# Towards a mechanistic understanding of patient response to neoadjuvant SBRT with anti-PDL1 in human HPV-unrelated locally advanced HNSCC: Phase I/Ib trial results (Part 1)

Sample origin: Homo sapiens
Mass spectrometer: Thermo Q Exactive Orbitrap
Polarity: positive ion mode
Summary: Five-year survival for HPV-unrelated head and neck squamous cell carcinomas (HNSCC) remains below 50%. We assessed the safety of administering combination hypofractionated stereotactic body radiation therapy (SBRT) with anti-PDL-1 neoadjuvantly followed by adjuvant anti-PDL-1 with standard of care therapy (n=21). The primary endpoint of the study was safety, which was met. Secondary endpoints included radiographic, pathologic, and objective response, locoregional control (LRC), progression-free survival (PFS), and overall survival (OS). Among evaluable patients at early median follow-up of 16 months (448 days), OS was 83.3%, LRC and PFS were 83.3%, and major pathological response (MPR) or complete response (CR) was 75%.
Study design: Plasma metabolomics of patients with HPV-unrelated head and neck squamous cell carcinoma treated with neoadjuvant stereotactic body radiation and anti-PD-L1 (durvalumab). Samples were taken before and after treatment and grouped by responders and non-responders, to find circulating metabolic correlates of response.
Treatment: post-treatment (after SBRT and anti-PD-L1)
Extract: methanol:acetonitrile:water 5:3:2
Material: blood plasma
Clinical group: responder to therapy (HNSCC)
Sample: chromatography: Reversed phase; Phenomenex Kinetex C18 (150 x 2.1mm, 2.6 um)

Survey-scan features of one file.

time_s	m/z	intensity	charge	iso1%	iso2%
283	268.979	3.9e4	-	-	-
283	435.169	3.6e4	-	-	-
283	168.123	3.3e4	-	-	-
283	116.002	3.3e4	-	-	-
283	292.963	2.7e4	-	-	-
283	180.990	2.5e4	-	-	-
284	89.072	2.8e4	-	-	-
284	129.091	2.7e4	-	-	-
285	100.012	3.1e4	-	-	-
285	71.030	2.9e4	-	-	-
285	353.010	3.7e4	-	-	-
285	141.051	2.8e4	-	-	-
285	200.092	2.3e4	-	-	-
286	127.075	6.3e4	-	-	-
286	174.128	2.6e4	-	-	-
286	188.128	2.6e4	-	-	-
286	214.123	2.6e4	-	-	-
286	335.019	2.5e4	-	-	-
286	139.039	2.3e4	-	-	-
286	140.071	9.3e4	-	-	-
286	150.027	3.4e4	-	-	-
286	109.023	3.3e4	-	-	-
286	129.074	2.6e4	-	-	-
286	169.097	2.5e4	-	-	-
286	290.310	4.3e4	-	-	-
286	295.925	4.1e4	-	-	-
286	120.081	2.7e4	-	-	-
286	211.169	2.5e4	-	-	-
287	121.101	3.2e4	-	-	-
287	111.541	3.0e4	-	-	-
287	73.029	2.8e4	-	-	-
287	146.030	2.7e4	-	-	-
287	150.091	2.6e4	-	-	-
287	141.983	2.6e4	-	-	-
288	357.066	3.1e4	-	-	-
288	70.041	2.9e4	-	-	-
288	159.065	2.7e4	-	-	-
288	88.113	2.7e4	-	-	-
288	146.045	2.4e4	-	-	-
288	151.087	2.5e4	-	-	-
289	76.077	2.7e4	-	-	-
290	120.066	3.0e4	-	-	-
290	187.133	2.7e4	-	-	-
290	188.092	2.2e4	-	-	-
291	174.957	2.0e4	-	-	-
292	165.983	2.7e4	-	-	-
292	181.026	2.6e4	-	-	-
292	132.004	2.6e4	-	-	-
292	199.133	2.4e4	-	-	-
292	181.086	2.2e4	-	-	-
292	127.075	5.9e4	-	-	-
292	152.036	3.0e4	-	-	-
292	297.243	2.8e4	-	-	-
292	106.050	2.8e4	-	-	-
292	168.123	2.5e4	-	-	-
292	211.133	2.1e4	-	-	-
292	174.076	2.1e4	-	-	-
292	121.040	2.1e4	-	-	-
293	117.960	2.7e4	-	-	-
293	269.247	2.7e4	-	-	-
293	172.170	2.6e4	-	-	-
293	109.065	2.4e4	-	-	-
293	241.180	2.3e4	-	-	-
293	201.148	2.2e4	-	-	-
293	141.983	2.3e4	-	-	-
294	120.081	2.5e4	-	-	-
294	75.101	2.4e4	-	-	-
294	521.117	3.0e4	-	-	-
295	87.005	2.8e4	-	-	-
295	357.066	2.7e4	-	-	-
295	113.096	2.2e4	-	-	-
295	269.107	2.0e4	-	-	-
295	429.089	2.8e4	-	-	-
296	539.145	2.3e4	-	-	-
296	171.076	2.2e4	-	-	-
297	132.004	2.2e4	-	-	-
